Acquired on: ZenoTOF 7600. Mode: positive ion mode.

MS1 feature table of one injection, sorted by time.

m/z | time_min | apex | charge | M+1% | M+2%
1675.326 | 6.11 | 2.0e2 | - | - | -
932.556 | 6.11 | 1.7e2 | - | - | -
829.217 | 6.11 | 2.4e2 | - | - | -
1242.656 | 6.11 | 1.7e2 | - | - | -
994.795 | 6.12 | 1.9e2 | - | - | -
1507.794 | 6.12 | 1.8e2 | - | - | -
1656.652 | 6.12 | 2.9e2 | - | - | -
877.818 | 6.12 | 2.7e2 | - | - | -
994.728 | 6.12 | 2.1e2 | - | - | -
1675.219 | 6.12 | 2.1e2 | - | - | -
1657.541 | 6.12 | 1.9e2 | - | - | -
829.054 | 6.12 | 1.7e2 | - | - | -
1507.294 | 6.12 | 1.7e2 | - | - | -
1675.101 | 6.12 | 1.7e2 | - | - | -
1147.220 | 6.13 | 1.9e2 | - | - | -
887.289 | 6.13 | 1.8e2 | - | - | -
994.929 | 6.13 | 4.0e2 | - | - | -
838.166 | 6.13 | 2.8e2 | - | - | -
829.163 | 6.13 | 2.3e2 | - | - | -
1506.987 | 6.14 | 1.8e2 | - | - | -
829.109 | 6.14 | 1.8e2 | - | - | -
1674.770 | 6.14 | 1.9e2 | - | - | -
932.560 | 6.14 | 2.3e2 | - | - | -
932.745 | 6.15 | 2.1e2 | - | - | -
1005.597 | 6.15 | 1.8e2 | - | - | -
1507.396 | 6.15 | 2.2e2 | - | - | -
1491.186 | 6.15 | 1.7e2 | - | - | -
932.682 | 6.15 | 2.1e2 | - | - | -
1657.208 | 6.16 | 2.6e2 | - | - | -
785.418 | 6.16 | 2.6e2 | - | - | -
829.164 | 6.16 | 2.3e2 | - | - | -
887.411 | 6.16 | 2.3e2 | - | - | -
1674.879 | 6.16 | 2.1e2 | - | - | -
932.809 | 6.17 | 2.6e2 | - | - | -
932.622 | 6.17 | 2.3e2 | - | - | -
505.102 | 6.17 | 1.9e2 | - | - | -
1242.740 | 6.18 | 2.9e2 | - | - | -
829.163 | 6.18 | 2.1e2 | - | - | -
1657.430 | 6.18 | 1.7e2 | - | - | -
1657.321 | 6.18 | 3.8e2 | - | - | -
